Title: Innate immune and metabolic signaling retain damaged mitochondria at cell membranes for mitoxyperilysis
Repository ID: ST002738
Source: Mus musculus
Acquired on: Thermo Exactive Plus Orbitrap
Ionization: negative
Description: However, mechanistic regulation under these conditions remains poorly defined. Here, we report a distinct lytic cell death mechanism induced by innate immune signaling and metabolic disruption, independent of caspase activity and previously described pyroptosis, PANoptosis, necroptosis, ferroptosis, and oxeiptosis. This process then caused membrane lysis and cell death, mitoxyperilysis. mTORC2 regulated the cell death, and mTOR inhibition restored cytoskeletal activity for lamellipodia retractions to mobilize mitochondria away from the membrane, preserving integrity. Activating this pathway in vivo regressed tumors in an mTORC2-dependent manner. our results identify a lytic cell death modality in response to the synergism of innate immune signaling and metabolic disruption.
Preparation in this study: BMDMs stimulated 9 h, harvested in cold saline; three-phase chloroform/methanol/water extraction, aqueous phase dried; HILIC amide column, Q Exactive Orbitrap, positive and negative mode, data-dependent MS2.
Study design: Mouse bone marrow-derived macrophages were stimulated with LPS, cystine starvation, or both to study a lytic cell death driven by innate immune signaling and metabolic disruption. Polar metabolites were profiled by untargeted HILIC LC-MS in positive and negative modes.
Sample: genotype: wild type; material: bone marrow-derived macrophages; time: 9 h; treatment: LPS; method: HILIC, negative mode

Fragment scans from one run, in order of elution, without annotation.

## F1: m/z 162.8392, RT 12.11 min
119.0501 1
120.0396 1
162.8392 100

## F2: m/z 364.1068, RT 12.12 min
71.0134 3
134.0473 16
157.0314 6
228.0565 2
229.0525 100
364.1071 2

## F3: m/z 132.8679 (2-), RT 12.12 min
71.0134 1
115.0037 1
132.8680 100

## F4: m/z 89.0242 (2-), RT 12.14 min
71.0134 2
87.0086 2
89.0243 100

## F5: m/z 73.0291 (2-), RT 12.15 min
73.0291 100

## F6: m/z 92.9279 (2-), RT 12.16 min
92.9279 100
93.0345 13

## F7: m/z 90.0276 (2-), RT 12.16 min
72.0169 3
88.0120 2
90.0277 100

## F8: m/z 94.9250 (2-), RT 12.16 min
76.9697 3
79.9571 72
94.9251 100

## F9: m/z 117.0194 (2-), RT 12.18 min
73.0291 100
99.0088 10
117.0194 32

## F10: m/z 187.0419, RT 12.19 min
71.0134 2
115.0208 33
187.0421 100

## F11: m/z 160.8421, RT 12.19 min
57.0340 1
99.0452 2
101.0244 1
160.8423 100

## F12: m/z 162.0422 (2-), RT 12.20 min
119.0363 37
120.0204 2
144.0316 1
162.0423 100

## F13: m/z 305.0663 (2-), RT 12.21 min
50.4250 15
65.3425 13
95.9253 17
98.3073 17
134.0473 100
135.0507 94
139.1360 17
168.8213 18
171.8918 16
175.5531 17
179.1330 17
182.1599 17
200.3306 18
202.3494 15

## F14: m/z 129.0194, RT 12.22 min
85.0293 100
129.0195 10

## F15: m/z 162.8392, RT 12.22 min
119.0501 1
120.0397 1
162.8392 100

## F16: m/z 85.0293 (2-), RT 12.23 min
73.3156 1
78.9566 1
85.0293 100
87.0620 1
91.6048 1
91.6333 1
102.8587 1

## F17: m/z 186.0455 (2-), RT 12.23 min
71.0134 2
114.0245 32
115.0208 3
142.0663 1
186.0457 100

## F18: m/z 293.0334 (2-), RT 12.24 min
89.0243 100
220.1470 3
221.0124 14
221.1547 7
236.1055 6
293.0333 2

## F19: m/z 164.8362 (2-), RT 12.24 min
121.0293 1
164.8364 100

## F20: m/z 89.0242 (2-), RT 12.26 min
71.0134 3
87.0087 1
89.0243 100
91.6325 1

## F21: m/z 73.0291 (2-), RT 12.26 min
73.0291 100

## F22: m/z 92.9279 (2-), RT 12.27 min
92.9279 100
93.0345 10

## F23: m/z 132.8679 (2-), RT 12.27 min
71.0134 1
115.0036 1
132.8680 100

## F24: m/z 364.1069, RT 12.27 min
71.0134 4
115.0209 2
134.0473 16
157.0315 7
229.0525 100
364.1073 2

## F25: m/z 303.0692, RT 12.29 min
58.9525 47
104.9261 45
134.0472 99
135.0508 100
258.0739 58

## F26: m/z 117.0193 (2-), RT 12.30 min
73.0291 100
99.0088 11
117.0194 33

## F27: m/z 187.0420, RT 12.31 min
71.0135 2
115.0209 34
187.0421 100

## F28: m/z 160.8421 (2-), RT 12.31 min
57.0340 2
59.0133 1
99.0452 2
101.0243 1
160.8423 100

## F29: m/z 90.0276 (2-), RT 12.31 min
72.0169 2
88.0120 1
90.0277 100

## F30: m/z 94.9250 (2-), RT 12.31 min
76.9697 2
79.9571 53
94.9250 100

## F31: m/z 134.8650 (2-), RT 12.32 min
92.0253 7
108.0398 1
134.8655 100

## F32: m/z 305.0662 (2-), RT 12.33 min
52.6862 17
57.4615 17
68.9035 17
87.1447 20
89.7030 18
134.0474 39
135.0506 92
148.4462 18
148.5215 18
162.1288 20
214.9144 100
245.7161 21
277.0878 25
295.4799 24

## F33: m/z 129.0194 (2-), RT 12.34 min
85.0293 100
129.0194 11

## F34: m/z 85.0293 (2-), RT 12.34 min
50.2058 1
54.0993 1
61.5509 1
65.8548 1
70.4627 1
71.8586 1
85.0293 100
88.8694 1
89.1489 1
91.6327 1

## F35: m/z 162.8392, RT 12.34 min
119.0501 1
120.0398 1
136.0404 1
162.8393 100

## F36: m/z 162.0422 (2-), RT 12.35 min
119.0363 36
120.0204 3
144.0318 1
162.0423 100

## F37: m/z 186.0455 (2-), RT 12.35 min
62.6955 1
71.0135 2
114.0244 29
115.0208 2
142.0662 1
186.0457 100

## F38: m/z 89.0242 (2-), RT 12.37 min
71.0135 2
87.0086 2
89.0243 100

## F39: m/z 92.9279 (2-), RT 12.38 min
92.9279 100
93.0345 9

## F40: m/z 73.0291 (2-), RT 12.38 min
55.0183 1
73.0291 100

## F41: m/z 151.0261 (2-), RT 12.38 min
108.0204 17
126.0310 1
151.0262 100

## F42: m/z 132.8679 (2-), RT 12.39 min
115.0036 1
132.8679 100

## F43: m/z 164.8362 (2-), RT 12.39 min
91.6326 1
121.0292 1
164.8365 100

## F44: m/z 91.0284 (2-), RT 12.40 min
52.9068 1
55.4774 1
59.0712 1
59.9155 1
62.2163 1
78.5464 1
85.3645 1
89.0129 2
91.0285 100
92.9665 1
103.4816 1

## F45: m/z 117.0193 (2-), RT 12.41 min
73.0291 100
99.0088 10
117.0194 33

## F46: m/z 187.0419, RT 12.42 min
71.0134 2
115.0209 30
125.0972 1
187.0421 100

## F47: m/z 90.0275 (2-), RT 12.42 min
72.0168 3
88.0121 2
90.0277 100

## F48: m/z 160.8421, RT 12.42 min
57.0340 1
99.0452 1
160.8423 100

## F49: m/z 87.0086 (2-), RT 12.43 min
54.2694 4
80.2487 4
87.0086 100
100.3344 4
100.9457 4

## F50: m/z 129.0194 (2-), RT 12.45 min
85.0293 100
129.0195 10

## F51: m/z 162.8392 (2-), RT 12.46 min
120.0398 2
162.8392 100

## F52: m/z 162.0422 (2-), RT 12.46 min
119.0364 38
120.0204 3
144.0317 1
162.0423 100

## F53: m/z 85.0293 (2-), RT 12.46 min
63.0922 1
70.9123 1
73.2998 1
75.5613 1
85.0293 100

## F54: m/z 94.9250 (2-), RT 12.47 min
76.9696 1
79.9571 40
91.6331 3
94.9250 100

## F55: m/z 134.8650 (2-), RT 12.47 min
92.0253 3
134.8654 100

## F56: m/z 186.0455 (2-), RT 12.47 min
71.0135 2
114.0245 31
115.0208 2
142.0662 1
186.0457 100

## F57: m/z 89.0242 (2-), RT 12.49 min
71.0135 3
87.0087 2
89.0243 100

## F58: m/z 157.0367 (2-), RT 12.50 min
59.0245 2
71.0246 12
97.0043 97
114.0309 100
140.0103 7
157.0367 20

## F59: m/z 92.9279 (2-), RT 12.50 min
91.6319 1
92.9279 100
93.0345 11
93.0457 9

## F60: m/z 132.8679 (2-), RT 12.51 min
71.0134 1
115.0037 1
132.8680 100

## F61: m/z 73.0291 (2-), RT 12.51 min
72.9927 1
73.0291 100

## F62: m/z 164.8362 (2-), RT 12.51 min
164.8366 100

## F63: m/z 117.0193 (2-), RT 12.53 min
73.0291 100
99.0088 10
117.0194 34

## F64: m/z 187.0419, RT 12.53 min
71.0134 2
115.0209 30
187.0421 100

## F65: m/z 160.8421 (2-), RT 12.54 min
57.0340 1
99.0452 2
160.8423 100

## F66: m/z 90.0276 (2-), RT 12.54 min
72.0168 2
88.0120 1
90.0277 100

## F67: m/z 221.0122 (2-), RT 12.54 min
130.9804 2
148.9913 67
167.0020 2
221.0124 100

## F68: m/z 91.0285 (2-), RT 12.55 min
54.6027 1
56.9303 1
58.2152 1
59.0135 1
60.8039 1
67.6533 1
73.0179 1
83.0777 1
86.5004 1
88.1828 1
89.0127 1
91.0286 100
97.5156 1
107.3976 1

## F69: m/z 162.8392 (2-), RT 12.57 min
119.0361 1
120.0397 2
162.8392 100

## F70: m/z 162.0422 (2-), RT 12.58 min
119.0364 36
120.0204 2
144.0315 1
162.0423 100

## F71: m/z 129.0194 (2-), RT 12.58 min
85.0293 100
129.0195 8

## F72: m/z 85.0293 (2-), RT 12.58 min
79.5301 1
80.1433 1
85.0293 100
101.1330 1

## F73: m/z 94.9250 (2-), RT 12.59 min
76.9696 1
79.9571 42
91.6331 4
94.9250 100

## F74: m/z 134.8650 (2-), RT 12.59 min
91.6339 1
92.0254 2
134.8655 100

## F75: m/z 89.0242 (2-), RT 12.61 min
71.0135 2
87.0086 2
89.0243 100

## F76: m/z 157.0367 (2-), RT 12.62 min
59.0245 3
71.0247 8
97.0043 100
114.0309 99
140.0103 7
157.0368 18

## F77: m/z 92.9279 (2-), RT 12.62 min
92.9279 100
93.0345 11
93.0457 7

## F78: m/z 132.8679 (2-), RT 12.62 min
59.0133 1
71.0134 1
115.0036 1
132.8679 100

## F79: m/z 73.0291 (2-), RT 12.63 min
72.9928 2
73.0291 100

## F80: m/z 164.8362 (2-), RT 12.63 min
91.6339 1
164.8367 100

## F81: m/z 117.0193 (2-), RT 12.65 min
73.0291 100
99.0088 10
117.0194 33

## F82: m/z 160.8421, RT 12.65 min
57.0340 1
99.0452 1
160.8423 100

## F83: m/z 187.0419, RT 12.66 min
71.0134 2
115.0209 31
125.0971 1
187.0421 100

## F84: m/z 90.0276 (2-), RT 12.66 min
72.0168 3
88.0120 2
90.0277 100

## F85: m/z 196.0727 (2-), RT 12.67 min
59.0132 3
70.9457 4
72.9428 5
93.0457 27
110.0724 34
136.0517 8
152.0830 5
154.0623 100
160.8422 27
178.0623 15
196.0729 38

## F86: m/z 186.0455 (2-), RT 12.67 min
71.0133 2
114.0245 29
115.0207 1
186.0457 100

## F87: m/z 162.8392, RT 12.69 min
120.0397 1
162.8392 100

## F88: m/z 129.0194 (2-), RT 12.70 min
85.0293 100
129.0194 11

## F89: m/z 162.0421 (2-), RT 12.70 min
119.0364 35
120.0204 3
144.0319 1
162.0423 100

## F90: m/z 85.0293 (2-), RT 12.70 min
50.0496 1
50.3110 1
54.6179 1
58.4532 1
59.1211 1
66.8496 1
71.4803 1
71.9941 1
85.0293 100
98.6856 1
100.1274 1

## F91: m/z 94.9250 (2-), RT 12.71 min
76.9697 3
79.9571 42
94.9250 100
